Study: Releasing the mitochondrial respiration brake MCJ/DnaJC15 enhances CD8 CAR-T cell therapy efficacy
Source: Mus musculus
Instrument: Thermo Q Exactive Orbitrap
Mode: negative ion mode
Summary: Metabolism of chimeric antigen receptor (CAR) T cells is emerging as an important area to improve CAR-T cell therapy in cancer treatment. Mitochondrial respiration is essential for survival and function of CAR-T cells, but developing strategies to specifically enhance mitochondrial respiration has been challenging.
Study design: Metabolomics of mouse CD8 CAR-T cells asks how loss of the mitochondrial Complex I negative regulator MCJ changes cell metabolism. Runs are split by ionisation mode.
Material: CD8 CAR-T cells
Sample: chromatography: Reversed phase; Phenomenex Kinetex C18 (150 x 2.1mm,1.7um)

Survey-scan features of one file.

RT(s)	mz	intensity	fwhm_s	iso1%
41	363.038	1.3e6	2	11
41	420.996	7.2e5	2	-
41	102.957	1.5e7	2	-
41	295.050	5.7e6	3	9
41	322.069	9.1e5	1	-
41	160.842	4.0e6	1	-
41	88.988	1.1e6	2	-
41	105.017	6.3e5	1	-
41	268.801	1.5e6	2	-
41	353.009	1.3e6	2	10
41	266.804	8.7e5	2	-
41	410.967	8.7e5	2	-
41	412.965	7.7e5	3	-
41	205.014	6.8e5	1	-
42	164.836	6.6e6	1	-
42	163.840	1.2e6	1	-
42	270.798	1.0e6	2	-
42	150.887	6.6e5	2	-
42	160.842	2.2e7	1	3
42	158.847	1.4e6	2	-
43	197.808	2.4e7	2	2
43	195.811	2.0e7	2	2
43	201.802	2.6e6	2	2
43	164.839	1.6e6	2	-
43	257.819	1.2e6	2	-
43	193.816	1.2e6	2	-
43	255.822	1.2e6	2	-
43	221.852	1.1e6	2	24
43	136.895	6.5e5	1	-
43	162.839	2.1e7	3	7
43	160.842	1.9e7	2	-
43	174.956	3.8e6	1	2
43	132.868	3.7e6	2	-
43	238.997	1.2e6	1	-
43	146.923	1.2e6	1	-
43	188.972	1.1e6	1	-
43	187.861	1.0e6	3	-
43	190.929	9.0e5	2	-
43	136.863	8.5e5	1	-
43	189.858	7.1e5	1	-
43	146.939	6.7e5	2	-
43	238.000	6.4e5	1	-
44	194.990	8.4e6	2	2
44	106.993	6.3e6	1	-
44	182.967	5.0e6	1	-
44	168.836	3.9e6	2	-
44	148.984	3.5e6	2	-
44	228.960	2.8e6	4	-
44	176.979	2.4e6	1	-
44	205.840	2.2e6	2	-
44	207.837	2.0e6	2	-
44	193.993	2.0e6	2	-
44	166.995	1.4e6	2	-
44	165.837	1.3e6	3	-
44	174.829	1.3e6	2	-
44	152.979	1.1e6	3	-
44	180.982	9.6e5	1	-
44	147.988	8.4e5	2	-
44	252.946	7.1e5	2	-
44	209.834	6.8e5	2	-
44	168.949	7.5e6	2	2
44	170.833	5.9e6	2	5
44	200.933	2.0e6	2	-
44	134.865	1.6e6	2	-
44	140.954	1.3e6	2	-
44	167.837	1.2e6	1	-
44	134.866	1.1e6	2	-
44	169.834	9.9e5	2	-
44	270.919	9.7e5	4	-
44	222.985	7.8e5	2	-
44	228.928	6.7e5	2	-
44	164.999	4.9e6	3	-
44	122.988	1.8e6	2	-
44	278.949	1.0e6	3	-
44	196.944	9.9e5	2	-
44	150.983	7.4e7	3	0
44	210.962	1.9e7	3	2
44	192.993	9.1e6	3	4
44	182.967	8.0e6	2	-
44	298.936	4.0e6	2	3
44	270.941	3.8e6	2	-
44	132.868	3.5e6	2	-
44	224.978	2.6e6	3	3
44	306.944	2.2e6	3	5
44	151.986	1.6e6	3	-
44	252.973	1.4e6	3	-
44	460.911	1.0e6	2	-
44	242.947	9.6e5	3	-
44	556.911	8.1e5	2	-
45	178.978	8.7e7	3	4
45	106.993	6.9e6	2	-
45	326.931	1.3e6	2	8
45	195.968	1.1e6	1	-
45	506.916	9.9e5	2	10
45	238.957	3.6e6	2	-
45	206.973	2.8e6	3	5
45	134.988	2.4e6	3	4
45	145.963	1.7e6	43	-
46	167.973	9.1e5	3	-
46	187.874	1.1e6	2	-
46	87.009	8.4e5	2	-
46	189.871	6.8e5	2	-
46	207.931	1.2e6	2	7
46	220.988	9.9e5	4	-
46	75.009	7.6e5	2	-
47	89.024	4.2e6	1	-
47	234.020	1.7e6	1	-
47	262.015	1.4e6	1	-
47	216.009	1.1e6	1	-
47	128.035	8.5e6	1	6
47	306.077	5.2e6	2	11
47	176.999	3.8e6	1	6
47	203.014	2.9e6	1	-
47	187.042	1.3e6	1	7
47	210.950	7.4e5	1	-
47	611.145	6.3e5	2	24
48	89.024	2.1e7	2	4
48	128.035	6.3e6	2	8
48	117.019	1.7e6	1	4
48	243.968	1.3e6	2	6
48	606.074	1.2e6	2	19
48	96.960	1.9e7	1	-
48	305.069	6.9e5	2	24
48	96.960	2.2e7	1	-
48	68.996	5.2e6	1	1
48	194.927	4.2e6	1	-
48	216.909	1.3e6	1	-
48	251.904	1.2e6	1	-
48	98.956	9.8e5	2	-
48	112.986	2.3e7	3	2
48	96.960	1.4e7	1	-
49	68.996	4.5e6	2	1
50	167.021	1.9e6	1	5
50	248.960	8.3e5	2	-
51	96.970	1.1e6	2	-
51	96.960	1.6e6	2	-
52	96.970	2.2e6	1	-
53	148.044	6.9e5	2	5
53	96.970	3.1e6	1	-
54	96.960	1.2e6	2	-
54	180.067	7.8e6	1	10
54	137.036	1.6e6	1	-
54	151.026	1.5e6	1	-
54	198.075	7.1e5	2	7
54	279.039	6.4e5	1	-
54	202.079	1.2e6	42	-
55	130.087	6.1e6	2	10
56	96.970	3.8e6	1	-
56	96.970	4.8e6	1	-
56	235.974	8.0e5	11	-
56	177.968	6.5e5	5	-
57	234.976	8.1e5	25	-
57	78.959	7.2e5	1	-
58	165.019	9.7e5	2	9
58	78.959	7.9e5	1	-
59	96.970	6.2e6	1	-
59	117.056	1.1e6	2	-
59	78.959	8.8e5	3	-
60	96.970	6.4e6	3	-
60	96.970	6.0e6	1	-
61	145.051	7.0e5	2	7
62	96.970	5.7e6	4	-
62	78.959	7.7e5	1	-
64	78.959	7.6e5	4	-
65	165.019	9.8e5	3	8
68	171.066	1.0e6	2	10
70	127.040	1.1e6	3	6
71	96.970	3.7e6	1	-
75	173.082	9.0e5	1	8
76	116.929	6.4e5	20	-
77	96.970	2.8e6	1	-
77	164.072	2.0e6	2	10
78	96.970	2.7e6	1	-
78	96.970	2.7e6	2	-
79	116.929	6.5e5	2	-
81	96.970	2.4e6	4	-
82	116.929	7.2e5	4	-
82	121.030	8.6e5	2	8
84	96.970	2.1e6	2	-
84	116.929	7.2e5	1	-
89	116.929	7.2e5	7	-
92	96.970	1.4e6	1	-
95	96.970	1.3e6	4	-
95	116.929	7.0e5	4	-
97	145.963	1.3e6	2	-
98	187.098	1.1e6	4	10
98	192.067	7.7e5	3	10
98	116.929	7.0e5	2	-
104	347.135	6.8e5	1	16
104	289.102	5.7e6	1	15
104	333.092	1.5e6	1	18
105	307.112	2.9e6	1	18
105	273.098	1.2e6	1	13
105	241.085	6.5e5	1	-
105	186.114	4.7e6	1	10
105	203.083	3.0e6	1	12
105	257.103	1.0e6	2	15
105	247.119	6.5e5	1	11
106	259.119	8.6e5	3	15
106	274.112	8.3e5	1	-
